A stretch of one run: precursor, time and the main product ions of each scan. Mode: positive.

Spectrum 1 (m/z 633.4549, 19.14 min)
633.455; 999
621.870; 96
617.395; 88
494.385; 72
493.388; 259
452.817; 80
435.715; 94
410.828; 88
389.244; 102
380.180; 127
379.793; 72
336.264; 102
305.209; 124
292.932; 91
289.899; 85
286.902; 80
242.921; 72
226.951; 314
198.998; 85
197.121; 116
194.113; 69
186.123; 88
183.139; 190
162.030; 116
161.020; 118
158.963; 83
90.975; 182
83.011; 74

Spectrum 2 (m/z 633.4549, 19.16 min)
633.454; 999
631.425; 48
631.399; 48
510.806; 43
508.497; 38
494.392; 64
493.388; 166
362.926; 85
359.933; 35
305.090; 53
298.137; 37
294.936; 48
292.929; 93
288.923; 45
234.892; 45
226.952; 460
224.944; 59
194.115; 48
185.125; 45
172.927; 40
158.963; 94
156.954; 104
121.103; 41
98.095; 45
90.977; 145
69.070; 51
67.053; 83
55.053; 78

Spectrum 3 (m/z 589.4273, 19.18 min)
589.429; 999
573.264; 67
446.378; 26
381.230; 33
337.098; 34
294.064; 51
264.157; 33
261.167; 62
260.736; 23
260.168; 94
222.907; 26
197.050; 54
188.071; 28
175.084; 50
175.062; 41
175.035; 40
135.000; 31

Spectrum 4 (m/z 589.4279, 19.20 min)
589.430; 999
587.326; 26
553.262; 38
528.368; 33
457.266; 19
454.846; 14
449.392; 19
444.776; 27
435.030; 43
425.287; 26
333.062; 26
328.286; 23
325.211; 24
294.210; 36
260.869; 32
260.164; 137
255.864; 25
226.952; 20
224.942; 38
216.175; 33
200.950; 27
198.122; 22
189.152; 48
188.073; 27
175.065; 45
116.066; 26

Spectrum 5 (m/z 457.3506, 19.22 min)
457.350; 999
415.240; 24
339.964; 18
283.118; 29
279.079; 28
252.973; 16
237.183; 20
210.048; 17
206.950; 35
201.035; 14
184.986; 26
174.055; 23
163.979; 15
156.955; 20
144.044; 30
115.023; 14
70.067; 32

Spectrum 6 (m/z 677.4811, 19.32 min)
677.477; 999
661.467; 48
607.437; 38
526.083; 30
487.760; 40
483.778; 34
478.452; 50
472.919; 56
378.923; 68
336.163; 48
312.864; 46
298.915; 40
273.129; 38
270.976; 48
260.948; 48
227.958; 50
184.985; 50
172.931; 38
167.984; 40
125.003; 38
95.086; 48
89.059; 74
85.100; 80
80.946; 70

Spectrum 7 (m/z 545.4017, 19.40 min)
545.404; 999
529.488; 38
489.264; 33
445.372; 30
395.742; 55
375.175; 40
346.246; 35
306.222; 24
288.203; 43
284.907; 28
224.940; 35
214.092; 41
177.164; 35
171.104; 52
156.084; 49
123.041; 57
120.081; 51
99.085; 36
80.950; 60

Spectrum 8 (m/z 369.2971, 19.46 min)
369.299; 999
313.233; 73
297.110; 65
296.087; 87
254.902; 76
225.182; 73
218.080; 45
193.082; 65
183.099; 99
177.051; 62
167.083; 107
140.032; 144
131.056; 87
123.100; 96
96.994; 99

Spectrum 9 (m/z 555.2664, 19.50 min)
555.265; 999
472.353; 166
464.220; 105
463.218; 879
416.333; 97
390.794; 93
297.237; 147
282.918; 101
270.185; 108
267.120; 132
233.019; 132
232.099; 112
226.958; 232
216.924; 306
213.102; 132
198.975; 867
166.059; 135
163.943; 128
159.069; 159
149.022; 112
148.066; 135
145.961; 163
142.946; 105
124.946; 93
124.937; 360
108.944; 143
90.977; 209
80.948; 93

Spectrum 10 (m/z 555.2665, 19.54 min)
555.268; 999
477.243; 116
464.226; 106
463.220; 595
268.176; 110
243.020; 197
230.072; 116
226.951; 147
224.942; 119
223.064; 91
216.922; 147
214.914; 97
207.031; 100
198.974; 617
189.074; 141
186.091; 125
185.081; 144
174.055; 116
158.966; 88
142.947; 210
133.087; 179
132.047; 132
124.936; 329
90.978; 157
89.060; 204
83.086; 160
80.947; 304
59.048; 320

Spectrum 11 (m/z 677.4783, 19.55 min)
677.479; 999
675.733; 24
675.654; 50
660.407; 37
558.276; 44
548.010; 22
537.495; 29
351.241; 32
306.865; 59
302.845; 25
288.864; 29
270.979; 87
265.083; 43
226.953; 38
194.117; 24
189.105; 57
184.076; 55
173.967; 27
172.927; 44
158.961; 60
136.005; 50
135.002; 119
106.952; 21
90.978; 43
59.059; 34

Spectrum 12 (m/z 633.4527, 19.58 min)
633.454; 999
631.595; 18
601.379; 27
588.368; 23
495.398; 20
494.391; 31
493.385; 48
490.139; 22
408.364; 16
408.165; 32
352.151; 29
292.931; 37
255.933; 33
242.927; 22
229.148; 25
227.956; 22
226.953; 162
226.177; 30
218.005; 33
215.084; 33
159.970; 47
158.974; 20
148.937; 20
93.067; 21
90.976; 228
83.084; 32
67.054; 95
64.975; 44

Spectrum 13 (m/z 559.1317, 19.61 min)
559.131; 999
557.494; 21
504.995; 19
465.223; 29
423.198; 41
373.189; 27
360.188; 30
358.106; 25
316.159; 30
296.238; 66
288.922; 29
285.038; 27
282.868; 30
282.049; 32
267.026; 27
240.169; 26
218.916; 29
196.110; 43
186.125; 35
163.152; 34
163.034; 35
158.094; 32
90.976; 29
83.010; 49
81.034; 52

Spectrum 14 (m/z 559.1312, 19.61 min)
559.130; 999
557.272; 17
470.253; 12
308.915; 21
304.899; 13
277.070; 16
246.121; 17
226.949; 34
225.061; 17
224.145; 12
223.138; 19
222.998; 12
220.933; 12
217.928; 21
211.140; 17
203.146; 12
198.975; 35
197.975; 22
193.998; 13
193.104; 18
185.078; 18
183.211; 18
158.951; 16
152.021; 12
150.045; 24
107.087; 13
90.976; 18
80.948; 14

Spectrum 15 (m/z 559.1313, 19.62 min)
559.131; 999
557.586; 7
557.398; 9
557.154; 8
543.379; 7
465.221; 9
414.295; 9
358.064; 14
301.186; 10
297.069; 12
292.235; 16
290.108; 7
282.056; 9
270.996; 11
232.091; 9
226.951; 22
226.043; 12
218.919; 27
216.922; 17
210.108; 14
190.050; 10
148.076; 15
101.070; 9
92.981; 12
90.976; 28
82.946; 7
75.043; 9
70.066; 7

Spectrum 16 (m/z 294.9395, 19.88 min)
236.086; 87
233.115; 87
226.947; 71
214.081; 87
196.074; 104
186.088; 71
176.069; 93
175.063; 87
167.077; 79
158.964; 119
154.067; 56
147.063; 172
134.095; 71
105.069; 133
104.049; 82
95.047; 90
90.977; 999
55.052; 96

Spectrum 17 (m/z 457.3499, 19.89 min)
457.350; 999
444.241; 89
342.176; 86
333.966; 55
320.125; 93
303.117; 134
300.175; 62
253.977; 110
252.974; 86
203.103; 86
196.111; 96
192.073; 79
172.109; 93
164.918; 148
142.938; 79
128.064; 106
114.951; 124
90.977; 230
81.064; 89

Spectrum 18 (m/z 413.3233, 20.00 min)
413.325; 999
411.382; 118
384.222; 79
345.122; 92
303.132; 108
298.874; 111
296.196; 49
210.935; 115
208.891; 82
157.088; 174
120.988; 118
90.976; 111
82.944; 131
80.948; 128

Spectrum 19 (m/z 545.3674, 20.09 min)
545.366; 999
474.403; 57
371.156; 51
341.028; 71
335.192; 65
332.142; 74
288.193; 96
260.163; 96
253.176; 108
253.126; 88
226.951; 122
224.944; 57
203.180; 164
183.095; 74
180.923; 127
158.962; 96
156.954; 147
62.982; 116

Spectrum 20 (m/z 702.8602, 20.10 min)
700.663; 70
669.440; 110
636.385; 64
563.496; 67
559.479; 59
545.270; 46
520.486; 51
505.233; 46
496.891; 62
494.464; 54
420.886; 62
389.255; 43
362.926; 311
362.027; 56
292.939; 204
292.852; 62
245.109; 96
244.891; 102
226.953; 785
214.918; 80
200.952; 70
170.971; 107
162.941; 83
158.966; 236
133.087; 104
128.952; 104
106.954; 102
90.976; 999

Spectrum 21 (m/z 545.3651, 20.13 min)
545.366; 999
543.479; 152
468.108; 147
413.262; 152
395.278; 232
362.244; 161
349.185; 129
339.165; 112
320.117; 178
317.210; 98
285.133; 107
271.947; 67
260.164; 103
258.197; 94
224.940; 138
215.129; 89
202.084; 228
172.078; 183
137.008; 107
101.071; 232
94.026; 143
93.070; 112
90.977; 85

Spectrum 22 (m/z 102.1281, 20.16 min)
102.130; 999
80.047; 105
74.096; 275
72.079; 207
60.079; 139
60.064; 187
58.065; 235

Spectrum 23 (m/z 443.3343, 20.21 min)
443.334; 999
315.286; 53
308.908; 63
308.132; 99
223.103; 71
171.100; 94
158.096; 94
145.100; 73
82.953; 154

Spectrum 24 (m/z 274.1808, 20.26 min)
274.183; 999
211.092; 111
203.144; 118
202.091; 111
189.001; 100
188.072; 296
186.125; 126
176.072; 118
175.063; 418
159.063; 104
147.065; 244
146.841; 59
146.060; 215
128.050; 107
115.066; 178
93.057; 133
91.053; 100
80.948; 137

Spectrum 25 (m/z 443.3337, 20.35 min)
443.335; 999
319.225; 103
305.228; 77
241.024; 68
238.161; 64
185.096; 110
171.135; 116
170.119; 100
163.134; 129
133.059; 151
130.064; 100

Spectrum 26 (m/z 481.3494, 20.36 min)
481.349; 999
408.354; 40
380.334; 32
346.970; 50
291.159; 34
286.251; 26
254.189; 43
253.006; 29
240.176; 23
232.090; 40
224.942; 32
218.920; 23
174.129; 50
144.079; 26
133.086; 39
105.047; 36
90.976; 30
89.059; 42
80.946; 60

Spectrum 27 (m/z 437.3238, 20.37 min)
437.323; 999
435.394; 29
432.025; 38
420.355; 71
396.362; 41
374.170; 53
328.731; 50
276.160; 33
252.152; 83
216.926; 34
212.147; 60
200.144; 48
186.910; 31
186.125; 57
172.930; 62
151.072; 65
90.975; 129
81.068; 72

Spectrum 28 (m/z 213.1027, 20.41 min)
213.104; 529
199.081; 123
198.079; 261
170.085; 357
169.121; 39
169.076; 999
155.058; 76
153.045; 98
144.070; 84
129.048; 98
80.948; 47

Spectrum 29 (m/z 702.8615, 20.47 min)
700.976; 99
700.675; 73
559.465; 46
519.472; 39
439.062; 33
430.910; 88
428.908; 40
375.144; 35
362.927; 136
294.938; 129
294.223; 53
290.923; 39
287.074; 44
244.942; 37
227.952; 107
226.952; 999
226.897; 48
224.941; 40
177.117; 66
175.099; 33
165.112; 59
162.999; 57
162.943; 99
158.964; 195
156.957; 64
106.953; 59
90.977; 527
80.947; 178

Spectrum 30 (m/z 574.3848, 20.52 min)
574.389; 999
572.527; 139
561.375; 89
518.382; 63
484.947; 96
378.912; 79
352.876; 56
341.197; 73
332.214; 175
310.900; 53
302.013; 86
290.921; 165
268.942; 86
268.873; 129
254.897; 83
253.976; 129
249.150; 79
232.896; 258
226.954; 155
176.066; 162
164.920; 76
140.078; 103
132.987; 109
106.951; 106
99.083; 165
81.030; 132

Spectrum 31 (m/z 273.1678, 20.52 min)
273.166; 999
175.069; 62
172.077; 149
160.041; 100
159.068; 257
156.955; 120
147.067; 501
146.061; 257
130.064; 137
129.944; 100
125.035; 178
120.043; 236
118.064; 120
103.852; 87
79.055; 104

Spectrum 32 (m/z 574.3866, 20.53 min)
574.389; 999
572.855; 51
572.516; 68
532.366; 43
506.268; 43
492.784; 45
472.275; 49
430.349; 57
428.273; 38
418.250; 46
368.968; 37
305.175; 64
300.979; 52
270.187; 51
232.896; 100
226.949; 51
216.922; 80
215.162; 35
198.123; 70
197.112; 40
188.992; 72
176.036; 37
175.062; 46
166.127; 57
158.098; 38
157.122; 51
124.038; 43
96.922; 45

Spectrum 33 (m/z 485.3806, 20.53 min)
485.381; 999
446.238; 30
429.316; 30
427.325; 23
330.180; 19
258.132; 22
226.159; 23
224.946; 34
224.866; 18
223.096; 18
216.924; 26
214.914; 46
202.016; 33
196.074; 21
158.151; 27
156.954; 39
107.073; 32
102.126; 37
101.072; 57

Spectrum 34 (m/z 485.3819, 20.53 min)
485.381; 999
468.784; 29
443.174; 26
352.330; 18
350.007; 15
342.325; 15
314.275; 21
282.904; 29
241.253; 20
234.130; 18
232.094; 17
224.944; 26
224.143; 29
216.922; 33
210.107; 29
209.955; 21
206.900; 25
175.133; 27
171.092; 18
156.954; 138
142.946; 25
133.087; 16
124.044; 36
117.034; 28
90.979; 21
82.037; 18
59.058; 34
59.048; 40

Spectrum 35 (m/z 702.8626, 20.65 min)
700.676; 60
663.425; 56
621.525; 50
565.102; 52
563.503; 75
561.495; 77
560.478; 52
528.801; 77
463.214; 54
362.925; 270
331.314; 71
306.941; 85
294.936; 137
292.933; 152
278.910; 54
278.188; 50
228.955; 56
227.954; 56
226.951; 984
189.206; 48
178.123; 77
158.964; 366
156.955; 77
144.935; 58
144.080; 54
90.977; 999
89.059; 83
67.053; 54

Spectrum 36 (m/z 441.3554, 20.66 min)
441.355; 999
407.234; 21
385.287; 14
375.141; 18
300.262; 18
281.141; 18
238.955; 28
226.164; 28
205.041; 20
184.108; 33
172.034; 23
97.102; 28
70.065; 30

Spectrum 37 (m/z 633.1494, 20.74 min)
633.148; 999
631.593; 60
622.925; 64
365.213; 39
362.929; 66
295.020; 64
292.927; 146
270.221; 45
267.018; 38
260.168; 49
244.961; 63
226.953; 892
226.041; 63
224.941; 104
212.172; 44
176.077; 64
176.065; 56
174.123; 38
172.036; 56
166.123; 38
165.114; 50
158.962; 96
158.000; 52
156.955; 96
156.012; 45
95.087; 63
90.977; 248
73.045; 86

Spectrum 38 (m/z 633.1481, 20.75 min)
633.148; 999
631.601; 21
631.434; 17
451.404; 14
362.926; 14
344.007; 12
295.011; 11
294.943; 16
292.931; 58
268.000; 11
265.105; 12
238.113; 11
226.952; 395
224.963; 13
224.947; 23
223.065; 13
210.111; 12
208.032; 11
194.117; 19
177.047; 16
165.113; 16
162.104; 12
158.964; 112
149.018; 13
128.063; 17
94.028; 12
90.977; 176
80.947; 10

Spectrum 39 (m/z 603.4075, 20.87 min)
603.408; 999
601.878; 57
601.560; 41
601.107; 54
586.447; 35
584.526; 52
544.348; 28
430.915; 24
409.086; 35
362.928; 74
351.183; 51
340.858; 51
329.194; 32
327.199; 40
314.211; 44
309.123; 38
253.140; 44
216.921; 59
211.131; 43
199.137; 52
162.941; 28
162.053; 100
144.078; 78
142.941; 43
122.096; 44
106.952; 38
90.976; 62
69.070; 38

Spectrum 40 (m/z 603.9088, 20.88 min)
603.910; 999
602.017; 58
531.355; 56
400.902; 56
394.938; 76
389.123; 72
387.205; 65
360.917; 60
355.221; 69
305.214; 65
287.147; 51
274.867; 69
274.179; 76
226.951; 83
224.944; 58
206.052; 54
197.119; 69
173.131; 78
166.116; 85
164.107; 92
155.069; 58
142.937; 85
128.953; 63
115.039; 101
104.106; 114
99.080; 72
80.950; 101
69.069; 60

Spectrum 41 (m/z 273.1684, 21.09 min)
273.167; 999
211.098; 115
189.080; 73
188.070; 241
186.093; 168
176.062; 101
175.066; 206
173.080; 87
167.061; 73
166.066; 91
159.069; 286
158.064; 129
156.955; 84
147.064; 150
146.063; 175
133.052; 115
132.083; 91
132.043; 91
130.067; 164
123.041; 126
59.061; 115

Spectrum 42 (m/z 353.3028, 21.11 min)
353.305; 999
331.217; 43
226.951; 43
194.115; 488
192.099; 43
166.118; 38
165.113; 95
158.964; 151
156.955; 58
150.089; 42
148.940; 45
136.078; 37
129.076; 37
124.046; 40
123.067; 54
122.057; 55
113.078; 37
111.117; 37
108.046; 51
99.064; 76
94.027; 150
90.977; 527
82.944; 57
81.018; 732
80.948; 119
79.021; 36
73.044; 37
61.010; 255

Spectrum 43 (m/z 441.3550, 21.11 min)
441.355; 999
412.399; 62
382.354; 55
354.127; 46
306.098; 25
286.845; 32
256.206; 48
183.069; 66
172.079; 57
170.969; 41
123.104; 52
98.919; 52
81.077; 66

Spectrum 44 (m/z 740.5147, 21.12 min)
740.515; 482
738.972; 113
738.502; 101
710.461; 104
700.486; 101
698.490; 134
697.479; 193
629.231; 104
599.500; 270
578.521; 140
577.518; 214
549.016; 116
276.932; 107
275.063; 104
216.921; 143
200.957; 119
182.015; 110
176.064; 98
165.012; 161
164.009; 999
158.967; 104
156.951; 122
147.065; 98
120.967; 797
109.099; 101
90.978; 232
81.072; 155
55.053; 116

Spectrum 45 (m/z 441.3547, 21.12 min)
441.355; 999
423.201; 99
399.325; 106
314.211; 99
314.138; 102
308.126; 68
307.219; 68
285.138; 82
240.139; 116
238.949; 65
231.195; 102
228.174; 48
188.145; 119
142.938; 89
130.064; 130
90.979; 51

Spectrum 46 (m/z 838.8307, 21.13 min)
794.377; 55
709.824; 63
629.002; 68
509.150; 66
434.857; 55
430.912; 154
381.236; 66
363.997; 63
362.926; 127
294.939; 178
292.929; 127
275.164; 64
269.142; 57
229.049; 80
227.032; 66
226.952; 646
219.106; 70
216.926; 59
213.080; 63
199.135; 87
194.109; 64
184.987; 61
158.963; 245
156.955; 256
135.006; 82
132.988; 80
90.976; 999
80.948; 68

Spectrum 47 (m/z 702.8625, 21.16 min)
700.962; 45
623.346; 32
563.502; 63
512.126; 38
430.914; 58
384.945; 32
376.326; 32
362.928; 129
336.932; 39
299.261; 41
294.936; 66
292.931; 71
288.270; 47
228.960; 38
226.951; 999
226.158; 36
225.222; 48
224.942; 65
175.133; 72
172.927; 51
158.965; 69
156.953; 89
144.931; 33
103.012; 45
96.922; 36
90.977; 524
87.041; 63
80.947; 40

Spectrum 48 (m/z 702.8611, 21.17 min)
686.775; 44
605.285; 34
559.477; 36
496.895; 46
430.922; 42
426.366; 40
413.262; 33
362.927; 131
360.927; 33
339.288; 34
292.931; 64
226.952; 999
224.940; 134
216.921; 54
207.033; 44
197.087; 46
172.979; 44
159.118; 44
158.963; 168
156.956; 221
137.095; 33
133.086; 162
97.100; 49
90.976; 719
89.061; 66
83.084; 72
73.042; 76
64.977; 34

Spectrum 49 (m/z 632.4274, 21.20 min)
632.428; 999
630.596; 42
583.902; 42
574.326; 35
561.361; 33
515.422; 20
505.342; 19
422.885; 23
397.918; 30
363.955; 24
362.928; 53
360.917; 25
358.913; 19
334.245; 23
334.131; 33
321.175; 25
305.135; 32
292.929; 105
281.051; 25
273.165; 26
226.951; 383
190.108; 32
186.888; 27
158.963; 71
156.955; 125
90.977; 265
89.058; 35
87.047; 38

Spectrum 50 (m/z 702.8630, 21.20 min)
700.959; 44
699.747; 74
681.781; 40
655.420; 65
564.503; 54
563.504; 85
556.754; 43
362.926; 71
327.137; 39
292.932; 64
290.918; 74
265.004; 47
243.940; 50
227.960; 40
226.952; 999
162.052; 62
158.965; 239
156.953; 140
133.087; 47
132.984; 74
113.133; 54
107.085; 44
101.068; 56
97.103; 58
95.085; 39
90.977; 719
87.043; 79
80.946; 43

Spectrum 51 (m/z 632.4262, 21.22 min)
632.429; 999
630.593; 63
600.349; 45
494.417; 32
436.922; 35
430.910; 87
428.910; 39
379.223; 28
305.138; 34
293.931; 44
292.927; 81
231.063; 32
226.952; 209
224.942; 63
211.131; 33
194.115; 37
180.111; 27
178.124; 42
177.119; 45
176.069; 31
158.962; 52
156.954; 206
117.088; 53
101.095; 35
90.977; 248
89.059; 30
80.948; 27
59.049; 48

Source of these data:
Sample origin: Pseudomonas aeruginosa
Instrument: timsTOF Pro
Study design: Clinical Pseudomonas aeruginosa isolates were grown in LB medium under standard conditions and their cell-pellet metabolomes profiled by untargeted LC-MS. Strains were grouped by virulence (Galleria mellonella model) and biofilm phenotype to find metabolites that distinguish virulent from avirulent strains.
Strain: isolate F2030
Time: grown to OD600 about 2
Material: bacterial cell pellet
Extract: methanol
Method: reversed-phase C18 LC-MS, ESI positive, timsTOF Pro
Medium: LB medium
Project: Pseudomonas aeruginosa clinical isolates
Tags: Pseudomonas aeruginosa
